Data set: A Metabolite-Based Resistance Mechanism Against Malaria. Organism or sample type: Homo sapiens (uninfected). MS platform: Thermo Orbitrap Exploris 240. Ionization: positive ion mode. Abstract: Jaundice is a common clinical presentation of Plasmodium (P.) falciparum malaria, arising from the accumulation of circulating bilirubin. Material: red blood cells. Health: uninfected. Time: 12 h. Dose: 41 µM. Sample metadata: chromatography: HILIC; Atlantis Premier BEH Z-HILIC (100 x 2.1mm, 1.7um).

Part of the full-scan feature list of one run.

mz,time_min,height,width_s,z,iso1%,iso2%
292.8361,7.71,1.1e5,7,-,-,-
752.6326,7.71,8.5e4,6,-,-,-
450.7379,7.71,7.5e4,13,-,-,-
838.0950,7.71,7.3e4,4,1,60,-
378.8040,7.72,5.6e5,9,-,-,-
210.8817,7.72,5.0e5,10,-,-,-
132.1210,7.72,3.7e5,3,-,-,-
798.6100,7.72,3.7e5,8,1,18,22
126.9205,7.72,2.5e5,11,-,-,-
837.5934,7.72,2.4e5,7,1,81,58
112.8955,7.72,2.2e5,17,-,-,-
882.5710,7.72,2.1e5,8,-,-,-
836.5941,7.72,1.6e5,11,-,-,-
72.7121,7.72,1.3e5,10,-,-,-
69.8548,7.72,7.3e4,9,-,-,-
78.9619,7.72,6.3e4,8,-,-,-
126.9266,7.72,5.9e4,8,-,-,-
270.8547,7.74,6.5e4,37,-,-,-
146.1649,7.75,2.3e5,3,-,-,-
481.7743,7.75,6.8e4,6,-,-,-
190.9116,7.77,1.1e5,30,-,-,-
365.1565,7.78,7.3e4,16,-,-,-
355.8137,7.78,6.5e4,29,-,-,-
214.0836,7.80,3.2e5,7,-,-,-
277.1043,7.81,4.7e5,22,1,11,7
610.7176,7.81,1.1e5,20,-,-,-
177.1311,7.83,5.7e5,10,1,4,-
233.0782,7.83,4.7e5,20,1,9,-
118.0860,7.83,3.8e5,6,-,-,-
156.0419,7.83,1.5e5,30,-,-,-
694.6788,7.83,8.6e4,19,-,-,-
289.1407,7.83,8.2e4,16,-,-,-
315.1563,7.83,8.1e4,20,-,-,-
144.1017,7.86,6.3e5,4,-,-,-
132.1016,7.86,5.7e5,14,-,-,-
194.1172,7.86,5.0e5,7,-,-,-
129.1384,7.86,7.6e4,31,-,-,-
204.2260,7.88,3.5e5,30,1,8,-
190.1434,7.88,1.3e5,9,-,-,-
202.1434,7.88,1.1e5,15,-,-,-
103.0387,7.88,1.1e5,8,-,-,-
616.1754,7.88,8.8e4,32,-,-,-
266.1513,7.89,8.2e4,26,-,-,-
210.0887,7.89,7.3e4,21,-,-,-
166.0859,7.89,6.7e4,13,-,-,-
189.0520,7.91,1.9e5,20,-,-,-
194.1172,7.92,5.5e5,5,-,-,-
182.0574,7.92,2.0e5,13,1,8,-
357.2396,7.92,7.0e4,25,-,-,-
216.1227,7.92,6.0e4,6,-,-,-
426.8214,7.94,5.9e4,16,-,-,-
100.1118,7.97,1.4e5,32,-,-,-
103.1227,7.97,7.1e4,28,-,-,-
160.1806,7.97,6.6e4,29,-,-,-
102.1275,7.98,1.6e5,30,-,-,-
147.1683,7.98,9.6e4,30,-,-,-
143.1540,7.98,9.2e4,32,-,-,-
117.1384,7.98,9.1e4,31,-,-,-
118.0860,8.00,5.8e5,11,-,-,-
264.8441,8.00,7.2e4,20,-,-,-
198.0636,8.00,7.1e4,20,-,-,-
242.1577,8.02,1.4e5,24,-,-,-
146.1173,8.03,8.8e4,24,-,-,-
166.0859,8.03,6.4e4,6,-,-,-
258.8989,8.05,7.8e4,24,-,-,-
88.0755,8.06,2.4e5,26,-,-,-
270.0847,8.08,1.2e5,6,-,-,-
188.1278,8.08,1.0e5,32,-,-,-
401.9042,8.09,6.3e4,25,-,-,-
279.1101,8.11,6.8e4,27,-,-,-
368.2191,8.12,2.6e5,30,-,-,-
324.0774,8.12,2.1e5,9,1,14,8
260.1060,8.12,1.8e5,11,1,16,-
277.0890,8.12,8.1e4,6,-,-,-
214.1047,8.12,7.6e4,17,-,-,-
184.0941,8.12,5.9e4,12,-,-,-
219.0262,8.15,1.2e5,11,-,-,-
414.0449,8.15,7.0e4,9,-,-,-
89.1071,8.15,5.9e4,25,-,-,-
275.0083,8.17,7.2e4,12,-,-,-
247.1083,8.19,1.3e5,9,-,-,-
203.0523,8.19,8.9e4,11,-,-,-
233.9817,8.19,7.5e4,12,-,-,-
306.1455,8.20,1.1e5,12,-,-,-
231.1699,8.20,8.7e4,18,-,-,-
214.0837,8.22,4.5e5,6,1,8,7
198.1097,8.22,3.1e5,6,1,8,-
90.0547,8.22,2.0e5,49,-,-,-
217.1043,8.23,8.9e4,18,-,-,-
185.9831,8.25,3.7e5,31,1,7,-
184.9852,8.25,3.0e5,30,1,6,45
64.0156,8.25,2.6e5,20,-,-,-
90.0911,8.25,1.2e5,40,-,-,-
198.0524,8.25,1.1e5,11,-,-,-
300.2012,8.25,9.0e4,34,1,17,-
166.0858,8.25,6.8e4,25,-,-,-
225.1264,8.25,6.8e4,29,-,-,-
72.0806,8.26,2.8e5,33,-,-,-
184.1805,8.26,2.0e5,32,1,13,-
97.0758,8.26,8.1e4,33,-,-,-
